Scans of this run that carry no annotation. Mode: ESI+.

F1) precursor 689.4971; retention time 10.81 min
ions <- data.frame(mzs = c(117.095, 175.138, 186.129, 313.203, 361.224, 366.234, 371.249, 380.250, 389.256, 395.252, 409.271, 419.264, 424.277, 431.282, 438.292, 438.791, 447.297, 453.296, 453.792, 460.304, 467.314, 467.814, 477.304, 482.316, 482.820, 489.328, 496.330, 505.336, 511.341, 540.357, 554.373, 563.374, 621.416, 648.117, 663.121, 663.453),
  intensities = c(692, 397, 510, 374, 424, 505, 460, 823, 749, 588, 873, 519, 820, 503, 1000, 367, 710, 852, 426, 519, 722, 392, 492, 649, 355, 367, 739, 603, 754, 463, 378, 397, 490, 495, 349, 440))

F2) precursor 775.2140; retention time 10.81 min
ions <- data.frame(mzs = c(117.095, 157.126, 175.138, 186.127, 291.217, 380.249, 380.749, 389.257, 409.269, 409.772, 438.298, 447.299, 454.287, 467.312, 467.813, 490.319, 496.330, 496.834, 505.332, 525.350, 525.855, 554.867, 555.375, 563.378, 583.392, 696.809, 697.142, 697.483, 711.462, 712.152, 726.493, 737.497, 760.188, 760.522, 772.030, 773.520),
  intensities = c(759, 463, 394, 371, 371, 617, 656, 455, 884, 333, 836, 468, 299, 519, 405, 360, 625, 463, 468, 707, 630, 320, 341, 328, 326, 749, 810, 442, 331, 315, 302, 326, 638, 1000, 296, 304))

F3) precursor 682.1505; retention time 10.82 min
ions <- data.frame(mzs = c(108.091, 115.080, 117.096, 132.105, 233.178, 380.243, 389.251, 431.277, 438.292, 447.299, 491.321, 496.339, 505.338, 525.354, 563.377, 621.416, 662.789, 663.117, 663.453, 666.447, 667.694, 668.194, 678.455, 678.702, 678.949, 679.199, 679.456, 680.465),
  intensities = c(95, 112, 146, 91, 104, 91, 141, 109, 148, 119, 95, 110, 113, 141, 146, 144, 227, 168, 173, 122, 150, 112, 480, 1000, 748, 494, 578, 656))

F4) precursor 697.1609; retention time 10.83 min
ions <- data.frame(mzs = c(117.095, 389.251, 409.269, 438.288, 447.294, 453.294, 482.316, 505.332, 511.339, 540.357, 563.379, 679.463),
  intensities = c(687, 648, 763, 633, 1000, 618, 703, 678, 523, 644, 702, 654))

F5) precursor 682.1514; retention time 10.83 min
ions <- data.frame(mzs = c(108.092, 117.095, 157.125, 175.137, 186.129, 375.237, 380.249, 389.258, 409.264, 431.284, 438.288, 447.291, 467.309, 505.336, 563.376, 621.418, 662.788, 663.123, 663.466, 665.441, 666.701, 667.444, 678.457, 678.702, 678.951, 679.201, 679.452, 680.468),
  intensities = c(132, 238, 188, 191, 118, 113, 170, 109, 205, 112, 179, 163, 112, 161, 121, 129, 129, 156, 106, 124, 128, 189, 475, 857, 1000, 618, 674, 840))

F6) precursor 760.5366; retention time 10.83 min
ions <- data.frame(mzs = c(81.037, 99.086, 117.097, 133.089, 151.088, 175.138, 374.238, 389.251, 403.256, 417.266, 435.254, 446.289, 447.295, 461.285, 505.336, 533.346, 549.365, 577.380, 696.820, 697.137, 706.469, 711.473, 711.823, 737.499, 740.828, 745.518, 757.028, 757.526, 757.758, 758.019, 758.509, 758.752),
  intensities = c(428, 600, 728, 804, 517, 521, 514, 417, 472, 469, 472, 476, 690, 524, 438, 448, 438, 493, 500, 1000, 445, 497, 417, 593, 431, 431, 421, 652, 672, 976, 769, 445))

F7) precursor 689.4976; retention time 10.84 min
ions <- data.frame(mzs = c(117.094, 175.137, 186.128, 342.220, 351.230, 361.221, 366.236, 380.247, 389.252, 395.253, 395.757, 402.261, 409.267, 419.262, 424.275, 424.777, 438.288, 438.789, 447.293, 453.294, 467.306, 467.808, 477.307, 482.321, 482.815, 489.327, 496.336, 496.834, 511.336, 511.838, 525.351, 540.353, 563.385, 667.457, 667.794, 687.456),
  intensities = c(455, 416, 390, 367, 370, 425, 508, 674, 443, 549, 396, 341, 551, 787, 787, 441, 641, 498, 594, 939, 511, 323, 534, 1000, 490, 347, 422, 361, 464, 496, 359, 437, 333, 709, 476, 350))

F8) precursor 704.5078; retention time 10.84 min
ions <- data.frame(mzs = c(117.096, 157.108, 389.249, 409.263, 417.270, 429.281, 446.289, 447.297, 453.301, 467.315, 475.301, 496.336, 504.328, 505.337, 525.854, 621.424, 648.106, 648.451, 648.777, 649.116, 679.448, 682.133, 682.469, 682.800, 683.138, 683.467, 688.456, 688.975, 689.967, 700.962, 701.463, 702.135, 702.474, 702.802, 702.982),
  intensities = c(91, 85, 153, 87, 158, 108, 139, 163, 85, 88, 109, 81, 80, 91, 90, 92, 325, 386, 250, 146, 85, 943, 1000, 884, 283, 133, 94, 97, 74, 84, 147, 264, 180, 137, 123))

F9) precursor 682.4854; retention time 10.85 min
ions <- data.frame(mzs = c(99.087, 117.096, 175.137, 389.252, 402.263, 409.269, 431.279, 433.284, 438.290, 447.297, 460.303, 489.323, 491.321, 505.340, 549.363, 563.375, 621.420, 665.438, 667.695, 678.700, 678.952, 679.202, 679.454, 679.939, 680.460, 680.721, 680.970),
  intensities = c(192, 317, 223, 271, 288, 403, 236, 205, 231, 394, 299, 320, 266, 177, 261, 204, 321, 205, 230, 189, 477, 488, 815, 181, 836, 1000, 957))

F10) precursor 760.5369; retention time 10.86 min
ions <- data.frame(mzs = c(117.095, 175.137, 366.231, 377.220, 389.244, 424.272, 432.274, 447.293, 460.313, 461.300, 490.316, 497.329, 511.339, 519.332, 577.375, 682.462, 696.809, 697.145, 715.224, 726.485, 745.504, 745.836, 746.178, 757.515, 757.773, 758.014, 758.276, 758.495, 758.750),
  intensities = c(652, 666, 495, 478, 505, 556, 782, 757, 502, 498, 468, 478, 481, 720, 529, 536, 546, 901, 509, 522, 730, 707, 638, 495, 478, 846, 1000, 532, 509))

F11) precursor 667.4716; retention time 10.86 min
ions <- data.frame(mzs = c(99.085, 115.079, 117.096, 186.129, 233.176, 313.201, 389.254, 438.290, 447.293, 467.313, 467.815, 648.110, 648.448, 648.780, 649.113, 663.781, 664.123, 664.440),
  intensities = c(156, 125, 228, 123, 125, 112, 122, 169, 128, 119, 115, 817, 1000, 594, 236, 147, 415, 194))

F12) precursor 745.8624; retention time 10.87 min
ions <- data.frame(mzs = c(117.094, 132.106, 186.128, 380.258, 381.241, 389.241, 395.249, 424.271, 447.291, 453.801, 468.309, 475.304, 482.313, 489.326, 497.332, 504.330, 505.335, 511.339, 555.357, 569.877, 696.812, 697.145, 697.483, 704.459, 704.722, 723.492, 725.987, 726.160, 726.492, 742.173, 742.521, 742.841, 743.188, 743.516),
  intensities = c(438, 265, 290, 249, 279, 355, 296, 254, 368, 301, 263, 265, 346, 321, 337, 310, 389, 469, 274, 252, 555, 1000, 357, 476, 319, 294, 303, 692, 625, 326, 371, 346, 413, 330))

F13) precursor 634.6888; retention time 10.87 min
ions <- data.frame(mzs = c(80.954, 87.051, 117.093, 137.112, 157.127, 175.136, 191.131, 424.279, 447.292, 505.335, 547.352, 563.378, 621.412, 631.364, 631.426, 631.481, 632.442),
  intensities = c(328, 345, 545, 511, 536, 707, 324, 383, 340, 464, 332, 443, 664, 375, 1000, 387, 732))

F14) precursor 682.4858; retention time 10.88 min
ions <- data.frame(mzs = c(117.095, 380.247, 389.255, 409.269, 431.284, 433.279, 438.286, 447.297, 460.303, 489.322, 496.329, 518.344, 547.367, 563.379, 621.425, 678.955, 679.200, 679.456, 680.465, 680.719, 680.968),
  intensities = c(360, 275, 321, 257, 243, 327, 295, 379, 296, 260, 235, 225, 260, 260, 280, 369, 251, 555, 983, 1000, 819))

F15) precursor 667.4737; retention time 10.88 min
ions <- data.frame(mzs = c(108.090, 117.098, 313.201, 351.224, 389.253, 409.768, 438.290, 447.296, 467.308, 467.814, 496.335, 505.336, 563.378, 621.413, 648.108, 648.442, 648.779, 663.785, 664.441, 665.445),
  intensities = c(323, 345, 454, 296, 345, 330, 546, 362, 322, 357, 433, 470, 392, 525, 1000, 996, 378, 311, 360, 383))

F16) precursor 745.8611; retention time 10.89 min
ions <- data.frame(mzs = c(99.086, 380.243, 389.247, 409.273, 424.280, 438.293, 439.280, 447.294, 468.808, 475.308, 482.318, 496.335, 497.322, 504.338, 526.338, 621.423, 696.803, 697.141, 697.492, 726.488, 731.158, 737.499, 742.840, 743.995),
  intensities = c(935, 626, 549, 666, 589, 520, 1000, 800, 564, 597, 542, 655, 517, 655, 666, 673, 684, 818, 589, 604, 760, 597, 509, 669))

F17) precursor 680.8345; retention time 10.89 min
ions <- data.frame(mzs = c(375.236, 389.251, 409.271, 431.281, 438.289, 447.291, 460.302, 467.312, 489.324, 496.335, 505.338, 518.340, 549.362, 621.419, 677.458, 677.710, 677.793, 677.959, 678.130, 678.210, 678.454, 678.707, 678.954, 679.200),
  intensities = c(92, 113, 131, 90, 78, 96, 88, 128, 88, 82, 88, 77, 86, 119, 536, 1000, 138, 900, 86, 497, 393, 300, 144, 168))

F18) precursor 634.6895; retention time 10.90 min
ions <- data.frame(mzs = c(170.033, 389.252, 447.287, 461.282, 631.426, 631.467),
  intensities = c(566, 868, 1000, 559, 706, 802))

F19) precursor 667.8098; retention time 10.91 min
ions <- data.frame(mzs = c(117.096, 157.127, 175.136, 351.228, 380.248, 389.253, 409.269, 438.294, 447.295, 467.313, 467.817, 496.337, 505.337, 525.356, 554.380, 563.378, 621.422, 648.110, 648.444),
  intensities = c(567, 405, 481, 343, 436, 670, 576, 643, 1000, 764, 493, 636, 764, 454, 374, 645, 989, 636, 770))

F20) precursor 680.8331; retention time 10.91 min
ions <- data.frame(mzs = c(117.095, 373.242, 389.259, 402.265, 409.270, 431.282, 433.281, 438.290, 447.295, 460.301, 460.803, 467.309, 505.338, 607.401, 621.418, 665.452, 677.462, 677.711, 677.799, 677.958, 678.211, 678.461, 678.702, 678.946, 679.200),
  intensities = c(106, 82, 73, 103, 99, 110, 78, 93, 130, 79, 70, 89, 87, 68, 85, 80, 483, 1000, 121, 611, 412, 414, 270, 111, 79))

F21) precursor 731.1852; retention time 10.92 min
ions <- data.frame(mzs = c(87.051, 117.095, 157.128, 175.136, 361.219, 389.251, 395.256, 402.261, 405.250, 438.291, 446.291, 460.306, 504.326, 511.335, 562.877, 621.412, 667.458, 682.138, 682.465, 682.799, 692.954, 695.454, 711.482, 711.815, 712.153, 715.470, 728.252, 728.500, 729.482),
  intensities = c(356, 312, 218, 281, 384, 525, 253, 229, 233, 220, 308, 369, 484, 222, 262, 297, 294, 361, 1000, 481, 250, 273, 433, 376, 398, 237, 530, 473, 281))

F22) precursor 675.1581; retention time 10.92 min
ions <- data.frame(mzs = c(117.096, 157.109, 175.137, 313.201, 344.224, 371.247, 375.240, 380.250, 389.250, 402.262, 402.764, 409.272, 431.283, 433.280, 438.291, 447.294, 460.303, 467.310, 467.815, 487.326, 489.323, 489.829, 491.319, 496.332, 505.335, 518.341, 525.354, 525.853, 547.366, 554.381, 621.421, 665.444, 671.447, 671.702, 671.947, 672.460),
  intensities = c(629, 328, 355, 457, 261, 385, 337, 741, 278, 540, 421, 724, 836, 496, 1000, 479, 609, 820, 369, 262, 573, 527, 385, 489, 349, 381, 522, 269, 569, 262, 354, 316, 342, 520, 627, 278))

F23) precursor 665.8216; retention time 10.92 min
ions <- data.frame(mzs = c(175.138, 186.129, 313.201, 380.248, 389.252, 409.270, 438.294, 438.791, 447.298, 467.307, 467.815, 496.336, 505.339, 525.352, 563.380, 621.411, 662.455, 662.707, 662.789, 662.959, 663.121, 663.207, 663.454, 663.786),
  intensities = c(360, 250, 280, 293, 508, 418, 389, 263, 646, 435, 306, 346, 578, 304, 495, 296, 329, 527, 767, 307, 878, 249, 1000, 393))

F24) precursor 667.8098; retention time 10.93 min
ions <- data.frame(mzs = c(117.095, 175.138, 351.228, 380.247, 389.253, 409.269, 438.291, 447.296, 467.313, 467.811, 496.332, 496.836, 505.335, 525.351, 554.378, 563.379, 621.419),
  intensities = c(499, 461, 403, 449, 734, 1000, 753, 942, 658, 431, 648, 459, 625, 465, 410, 631, 851))

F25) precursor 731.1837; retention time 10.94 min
ions <- data.frame(mzs = c(117.095, 175.136, 186.128, 380.248, 388.239, 389.248, 409.268, 417.263, 446.288, 447.298, 460.299, 467.313, 504.331, 505.334, 533.353, 562.368, 621.416, 679.468, 682.133, 682.461, 682.800, 711.491, 723.491, 728.000, 728.255, 728.502, 728.752),
  intensities = c(697, 480, 555, 413, 424, 585, 548, 424, 497, 473, 422, 620, 763, 525, 422, 457, 779, 679, 942, 905, 746, 501, 476, 1000, 599, 888, 611))

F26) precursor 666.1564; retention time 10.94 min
ions <- data.frame(mzs = c(117.096, 175.136, 313.203, 380.249, 389.252, 409.268, 409.770, 438.291, 438.789, 447.295, 467.312, 467.811, 496.331, 505.333, 525.356, 554.376, 563.379, 621.419, 662.705, 662.788, 662.953, 663.121, 663.200, 663.454),
  intensities = c(558, 285, 332, 588, 798, 610, 327, 780, 333, 874, 485, 296, 616, 601, 481, 326, 559, 713, 643, 618, 461, 812, 290, 1000))

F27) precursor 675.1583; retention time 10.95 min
ions <- data.frame(mzs = c(117.096, 157.109, 344.217, 351.229, 371.244, 373.242, 375.238, 380.250, 389.256, 402.260, 402.764, 409.271, 431.286, 433.286, 438.287, 447.295, 460.304, 460.807, 467.306, 467.815, 489.325, 496.329, 505.334, 518.346, 518.849, 547.366, 547.864, 549.369, 554.375, 671.447, 671.702, 671.951, 672.202, 672.779, 673.112, 673.440),
  intensities = c(597, 246, 321, 312, 235, 353, 283, 508, 383, 323, 382, 618, 681, 321, 667, 477, 438, 296, 404, 371, 559, 374, 345, 514, 472, 311, 241, 250, 298, 397, 1000, 418, 310, 382, 397, 312))

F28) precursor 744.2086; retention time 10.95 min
ions <- data.frame(mzs = c(117.097, 233.180, 313.199, 380.249, 381.238, 409.269, 410.260, 439.278, 447.290, 467.310, 468.305, 497.324, 497.827, 526.348, 583.393, 667.456, 682.463, 724.987, 737.506, 739.475, 740.495, 740.735, 740.830, 740.980, 741.167, 741.504, 742.508),
  intensities = c(192, 131, 136, 156, 164, 213, 170, 267, 171, 146, 203, 245, 162, 216, 152, 163, 161, 161, 163, 163, 1000, 144, 757, 158, 647, 336, 160))

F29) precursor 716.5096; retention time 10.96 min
ions <- data.frame(mzs = c(409.268, 409.768, 431.283, 447.291, 453.296, 482.315, 496.336, 505.336, 651.428, 667.459, 667.793, 668.126, 696.813, 697.140, 697.479, 697.817, 704.221, 713.488, 713.981, 714.176, 714.234, 714.485, 714.732, 714.974),
  intensities = c(117, 138, 127, 118, 142, 123, 134, 217, 152, 288, 374, 210, 443, 367, 258, 130, 156, 180, 606, 205, 1000, 949, 707, 527))

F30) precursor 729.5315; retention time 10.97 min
ions <- data.frame(mzs = c(117.099, 157.126, 175.135, 347.207, 409.269, 409.767, 417.268, 446.290, 447.291, 467.310, 475.306, 496.335, 504.330, 504.834, 505.336, 533.356, 562.879, 563.381, 579.371, 621.422, 679.460, 682.139, 682.480, 725.494, 725.751, 725.826, 725.985, 726.153, 726.229, 726.496, 726.832, 727.160, 727.490, 728.002),
  intensities = c(143, 124, 142, 134, 124, 138, 197, 129, 141, 131, 322, 202, 194, 129, 162, 161, 148, 200, 150, 199, 130, 214, 174, 157, 153, 330, 197, 679, 147, 1000, 379, 180, 128, 243))

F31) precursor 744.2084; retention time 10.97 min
ions <- data.frame(mzs = c(186.126, 380.255, 381.237, 409.265, 410.259, 439.286, 447.294, 468.303, 497.314, 505.337, 526.345, 555.363, 584.386, 667.456, 667.790, 668.135, 679.459, 682.463, 737.506, 739.478, 740.489, 740.740, 740.831, 740.985, 741.171, 741.497, 741.829, 742.018),
  intensities = c(164, 172, 204, 182, 248, 204, 208, 201, 171, 221, 271, 198, 166, 262, 226, 195, 244, 167, 210, 325, 908, 298, 962, 298, 1000, 383, 238, 165))

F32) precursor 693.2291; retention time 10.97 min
ions <- data.frame(mzs = c(667.457, 667.792, 668.124, 668.458, 668.799, 691.471),
  intensities = c(1000, 968, 650, 290, 81, 58))

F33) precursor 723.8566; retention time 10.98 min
ions <- data.frame(mzs = c(117.094, 175.137, 313.198, 380.251, 388.246, 389.252, 409.269, 424.271, 438.289, 438.790, 446.291, 447.293, 467.313, 467.812, 475.309, 475.808, 482.320, 504.326, 504.834, 505.335, 511.344, 621.417, 667.455, 667.795, 668.120, 668.460, 682.148, 682.464, 682.789, 720.514, 720.750, 720.787, 720.996, 721.249, 721.467, 721.813),
  intensities = c(109, 114, 79, 76, 99, 87, 224, 92, 130, 75, 87, 113, 88, 75, 230, 104, 81, 126, 112, 127, 130, 84, 741, 1000, 546, 198, 108, 250, 73, 99, 90, 152, 86, 91, 197, 126))

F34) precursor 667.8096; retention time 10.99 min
ions <- data.frame(mzs = c(117.095, 380.247, 389.252, 409.269, 438.290, 447.293, 467.311, 496.328, 505.335, 563.377, 621.419),
  intensities = c(454, 654, 857, 1000, 914, 939, 639, 688, 705, 659, 635))

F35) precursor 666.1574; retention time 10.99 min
ions <- data.frame(mzs = c(117.096, 186.129, 313.203, 351.226, 380.248, 389.255, 409.269, 438.289, 438.789, 447.294, 448.297, 467.312, 467.812, 496.332, 505.337, 525.354, 563.378, 621.422, 622.424, 662.707, 662.956, 663.119, 663.441),
  intensities = c(499, 353, 349, 321, 630, 834, 681, 1000, 459, 836, 317, 814, 458, 788, 811, 458, 748, 739, 314, 337, 381, 340, 415))

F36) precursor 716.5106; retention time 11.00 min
ions <- data.frame(mzs = c(115.081, 117.096, 438.292, 453.793, 467.310, 467.820, 477.305, 482.317, 496.828, 505.339, 511.335, 540.361, 563.376, 621.417, 667.459, 667.793, 668.127, 671.456, 679.460, 696.815, 697.139, 709.466, 713.481, 713.983, 714.237, 714.486, 714.737, 714.987),
  intensities = c(137, 203, 137, 118, 151, 156, 116, 153, 157, 126, 117, 158, 119, 117, 200, 439, 155, 177, 116, 181, 137, 168, 134, 644, 1000, 782, 481, 411))

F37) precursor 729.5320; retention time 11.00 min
ions <- data.frame(mzs = c(117.094, 175.140, 405.245, 409.273, 417.262, 431.285, 446.290, 447.294, 467.812, 504.339, 505.328, 533.352, 591.390, 679.463, 682.136, 695.460, 714.227, 725.746, 725.821, 725.991, 726.155, 726.236, 726.489, 726.826),
  intensities = c(192, 189, 175, 176, 180, 168, 316, 235, 188, 200, 276, 351, 182, 294, 259, 311, 193, 333, 661, 237, 1000, 210, 761, 437))

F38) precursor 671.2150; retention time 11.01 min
ions <- data.frame(mzs = c(667.458, 667.792, 668.126, 668.460, 668.794, 669.129),
  intensities = c(228, 1000, 880, 385, 153, 53))

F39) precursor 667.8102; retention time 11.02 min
ions <- data.frame(mzs = c(117.095, 380.251, 389.256, 409.271, 438.291, 447.294, 467.312, 496.332, 505.335, 525.355, 563.380, 621.421),
  intensities = c(496, 704, 721, 632, 812, 990, 1000, 897, 822, 563, 689, 915))

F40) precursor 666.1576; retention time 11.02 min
ions <- data.frame(mzs = c(117.095, 157.108, 175.137, 313.203, 331.212, 371.244, 380.248, 389.254, 409.271, 409.772, 438.291, 438.796, 447.294, 467.313, 467.814, 496.332, 496.835, 505.335, 525.354, 563.379, 564.379, 621.417, 663.117, 663.450),
  intensities = c(421, 353, 381, 354, 403, 324, 615, 661, 857, 393, 778, 346, 1000, 949, 362, 687, 435, 883, 494, 943, 327, 942, 360, 476))

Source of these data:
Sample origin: Mus musculus
Acquired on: impact
Infection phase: post
Health: healthy
Material: feces
Method: LC-MS C18 positive ESI, maXis Impact
Time: day 35 post-infection
Latitude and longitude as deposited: 32.84 N, 117.26 W
Treatment: uninfected control
Extract: 50% methanol
